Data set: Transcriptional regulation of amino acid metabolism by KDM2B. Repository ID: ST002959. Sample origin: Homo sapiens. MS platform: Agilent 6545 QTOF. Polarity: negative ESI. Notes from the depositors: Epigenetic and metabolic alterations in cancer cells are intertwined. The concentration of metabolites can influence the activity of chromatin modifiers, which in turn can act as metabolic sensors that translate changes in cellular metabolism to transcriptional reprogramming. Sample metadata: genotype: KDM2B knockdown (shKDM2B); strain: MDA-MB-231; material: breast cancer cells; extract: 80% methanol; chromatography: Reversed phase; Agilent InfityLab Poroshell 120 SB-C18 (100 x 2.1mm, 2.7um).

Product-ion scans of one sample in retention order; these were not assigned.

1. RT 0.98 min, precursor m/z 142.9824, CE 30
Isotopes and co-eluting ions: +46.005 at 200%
INTENSE, above 50% of base peak: 114.987 | MODERATE, 10-50%: 69.988 115.988 142.983 | FAINT, below 10%: 97.987

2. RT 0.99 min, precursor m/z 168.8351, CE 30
INTENSE, above 50% of base peak: 168.835 | FAINT, below 10%: 55.076 70.046

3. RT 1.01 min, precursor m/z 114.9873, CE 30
INTENSE, above 50% of base peak: 102.988 | MODERATE, 10-50%: 70.923 86.992 103.988 114.987 | FAINT, below 10%: 52.032 68.064

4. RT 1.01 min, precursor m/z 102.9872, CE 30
INTENSE, above 50% of base peak: 74.992 | MODERATE, 10-50%: 59.012 92.055

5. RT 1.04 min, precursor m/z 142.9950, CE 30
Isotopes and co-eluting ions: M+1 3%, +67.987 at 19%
INTENSE, above 50% of base peak: 75.007 | MODERATE, 10-50%: 70.385 114.987 | FAINT, below 10%: 114.302

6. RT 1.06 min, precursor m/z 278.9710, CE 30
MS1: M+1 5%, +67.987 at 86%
INTENSE, above 50% of base peak: 75.007 | MODERATE, 10-50%: 142.996 | FAINT, below 10%: 112.985

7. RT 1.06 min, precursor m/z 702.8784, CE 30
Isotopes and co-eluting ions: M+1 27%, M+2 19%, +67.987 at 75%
INTENSE, above 50% of base peak: 158.978 226.966 | MODERATE, 10-50%: 112.985 294.953 | FAINT, below 10%: 75.007 130.982 142.996 159.978 180.971 227.968 248.962 295.955 362.939

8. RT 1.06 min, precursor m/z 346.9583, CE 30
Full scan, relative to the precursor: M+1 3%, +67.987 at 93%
INTENSE, above 50% of base peak: 75.007 142.994 | MODERATE, 10-50%: 112.984 | FAINT, below 10%: 143.999

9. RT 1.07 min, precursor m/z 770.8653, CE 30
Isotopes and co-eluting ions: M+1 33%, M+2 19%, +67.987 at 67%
INTENSE, above 50% of base peak: 158.978 226.966 | MODERATE, 10-50%: 112.984 227.967 294.953 | FAINT, below 10%: 75.007 89.093 114.987 129.159 130.982 142.996 159.979 180.971 210.982 248.959 278.971 295.955 359.164 362.939 483.831 587.487 754.956

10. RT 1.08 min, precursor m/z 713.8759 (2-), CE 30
INTENSE, above 50% of base peak: 112.984 158.978 226.966 248.959 | MODERATE, 10-50%: 102.955 180.972 227.968 238.933 294.953 306.918 316.949 362.938 384.937 | FAINT, below 10%: 114.987 130.982 142.994 159.979 160.974 170.943 228.964 249.964 278.971 295.955 296.952 314.756 346.960 356.226 412.883 452.922 663.165

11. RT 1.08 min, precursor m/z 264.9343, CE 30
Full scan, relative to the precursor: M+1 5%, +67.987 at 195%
INTENSE, above 50% of base peak: 112.985 | FAINT, below 10%: 63.081 113.988 196.788 218.904 234.849

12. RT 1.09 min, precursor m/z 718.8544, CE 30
INTENSE, above 50% of base peak: 112.984 446.849 | MODERATE, 10-50%: 174.955 226.966 242.944 378.855 514.832 532.795 712.777 | FAINT, below 10%: 75.007 92.970 113.987 158.978 173.185 180.971 310.930 402.231 433.442 644.797 686.881

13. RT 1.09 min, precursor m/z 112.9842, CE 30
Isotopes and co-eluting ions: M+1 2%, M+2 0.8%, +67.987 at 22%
INTENSE, above 50% of base peak: 70.324 | MODERATE, 10-50%: 56.061 68.994 97.014

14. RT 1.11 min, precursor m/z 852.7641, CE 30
INTENSE, above 50% of base peak: 92.927 94.924 | MODERATE, 10-50%: 96.920 102.955 | FAINT, below 10%: 70.023 78.957 93.051 104.953 239.903 542.443 573.077 662.841 705.825 747.205

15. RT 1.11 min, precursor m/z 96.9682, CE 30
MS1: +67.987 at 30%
INTENSE, above 50% of base peak: 78.957 | MODERATE, 10-50%: 96.968

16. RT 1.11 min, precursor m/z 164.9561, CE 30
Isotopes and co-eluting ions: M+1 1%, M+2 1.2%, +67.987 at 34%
INTENSE, above 50% of base peak: 96.968 | MODERATE, 10-50%: 78.957

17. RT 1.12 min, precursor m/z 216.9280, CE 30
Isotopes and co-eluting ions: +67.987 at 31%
INTENSE, above 50% of base peak: 96.968 | MODERATE, 10-50%: 78.957 | FAINT, below 10%: 198.916

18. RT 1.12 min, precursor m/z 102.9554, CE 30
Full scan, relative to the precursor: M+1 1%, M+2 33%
INTENSE, above 50% of base peak: 69.549 | MODERATE, 10-50%: 56.227 59.845 74.746 77.199 97.723 102.955

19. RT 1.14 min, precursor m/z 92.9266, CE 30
INTENSE, above 50% of base peak: 92.927 | FAINT, below 10%: 53.033 58.831 72.364

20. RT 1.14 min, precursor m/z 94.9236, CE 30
INTENSE, above 50% of base peak: 94.924 | FAINT, below 10%: 54.755 59.964 62.815

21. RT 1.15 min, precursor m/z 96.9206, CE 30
INTENSE, above 50% of base peak: 78.957

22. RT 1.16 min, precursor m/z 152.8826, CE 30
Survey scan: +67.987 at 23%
INTENSE, above 50% of base peak: 94.924 | MODERATE, 10-50%: 92.927

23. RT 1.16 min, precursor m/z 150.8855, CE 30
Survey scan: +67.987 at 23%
INTENSE, above 50% of base peak: 92.927

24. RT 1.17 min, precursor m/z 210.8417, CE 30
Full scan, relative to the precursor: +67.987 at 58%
INTENSE, above 50% of base peak: 92.927 94.924 | FAINT, below 10%: 152.882

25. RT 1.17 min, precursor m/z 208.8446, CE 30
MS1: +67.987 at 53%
INTENSE, above 50% of base peak: 92.927 | FAINT, below 10%: 150.885

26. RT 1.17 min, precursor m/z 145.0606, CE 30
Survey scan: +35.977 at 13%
INTENSE, above 50% of base peak: 102.054 127.051 128.033 145.062

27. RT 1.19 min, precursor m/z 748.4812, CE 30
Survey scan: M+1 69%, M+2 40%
INTENSE, above 50% of base peak: 92.927 94.923 | MODERATE, 10-50%: 150.885 152.883 266.805 268.801 270.797 | FAINT, below 10%: 68.885 96.920 154.880 155.188 203.816 208.844 210.842 212.840 243.225 270.098 272.795 284.210 312.963 324.766 328.755 330.754 434.729 442.677 492.683 514.710 516.710 548.643

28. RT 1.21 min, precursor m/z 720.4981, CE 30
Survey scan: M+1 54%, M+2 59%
INTENSE, above 50% of base peak: 92.927 94.924 | MODERATE, 10-50%: 430.724 | FAINT, below 10%: 96.920 150.886 152.883 183.919 208.844 210.842 235.030 266.802 268.801 270.798 272.795 294.823 336.681 350.785 352.782 354.782 372.768 374.762 376.766 412.739 432.725 434.717 436.721 449.866 456.750 488.682 490.687 492.677 507.824 514.710 550.635 608.596 671.883

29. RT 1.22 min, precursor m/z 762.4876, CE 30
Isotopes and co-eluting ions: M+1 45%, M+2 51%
INTENSE, above 50% of base peak: 92.927 94.924 | MODERATE, 10-50%: 432.727 490.687 492.680 | FAINT, below 10%: 96.920 150.886 152.883 154.880 208.844 210.842 217.051 266.806 268.801 270.798 352.782 430.724 434.720 488.682 494.680 514.710 516.710 548.643 550.647 574.667

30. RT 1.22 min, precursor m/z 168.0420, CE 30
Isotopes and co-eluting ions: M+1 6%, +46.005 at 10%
INTENSE, above 50% of base peak: 78.957 | FAINT, below 10%: 92.927 94.924 96.968 100.039

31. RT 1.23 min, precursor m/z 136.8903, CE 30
INTENSE, above 50% of base peak: 136.891 | MODERATE, 10-50%: 78.957 | FAINT, below 10%: 50.912 97.123 99.924

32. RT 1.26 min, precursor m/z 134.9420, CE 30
INTENSE, above 50% of base peak: 75.007 96.968 | MODERATE, 10-50%: 59.012 72.992 78.957 | FAINT, below 10%: 87.007

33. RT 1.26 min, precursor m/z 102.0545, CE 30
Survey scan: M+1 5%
INTENSE, above 50% of base peak: 102.054 | FAINT, below 10%: 59.012 63.052 98.935

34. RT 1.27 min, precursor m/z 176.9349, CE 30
INTENSE, above 50% of base peak: 78.957 | MODERATE, 10-50%: 158.925 176.935 | FAINT, below 10%: 118.049

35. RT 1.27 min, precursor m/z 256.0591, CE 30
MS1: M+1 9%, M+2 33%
INTENSE, above 50% of base peak: 78.957 136.917 | MODERATE, 10-50%: 96.968 100.039 101.023 119.034 135.028 198.918 256.060 | FAINT, below 10%: 59.012 77.969 89.022 138.914 148.018 180.907

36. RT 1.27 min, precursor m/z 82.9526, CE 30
INTENSE, above 50% of base peak: 82.953 | FAINT, below 10%: 66.958

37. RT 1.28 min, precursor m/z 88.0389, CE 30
INTENSE, above 50% of base peak: 88.039 | FAINT, below 10%: 57.659 60.992 69.594 75.454

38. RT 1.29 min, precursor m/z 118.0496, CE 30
INTENSE, above 50% of base peak: 72.007 74.023 | MODERATE, 10-50%: 58.516 73.704 118.049

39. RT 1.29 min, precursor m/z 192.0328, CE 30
INTENSE, above 50% of base peak: 114.055 135.028 | MODERATE, 10-50%: 111.007 132.029 157.036 | FAINT, below 10%: 59.012 72.992 78.957 84.950 87.007 96.968 100.003 112.012 117.035 121.003 152.172

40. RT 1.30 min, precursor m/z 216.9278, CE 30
INTENSE, above 50% of base peak: 96.968 | MODERATE, 10-50%: 78.957 | FAINT, below 10%: 89.023 168.043 198.916
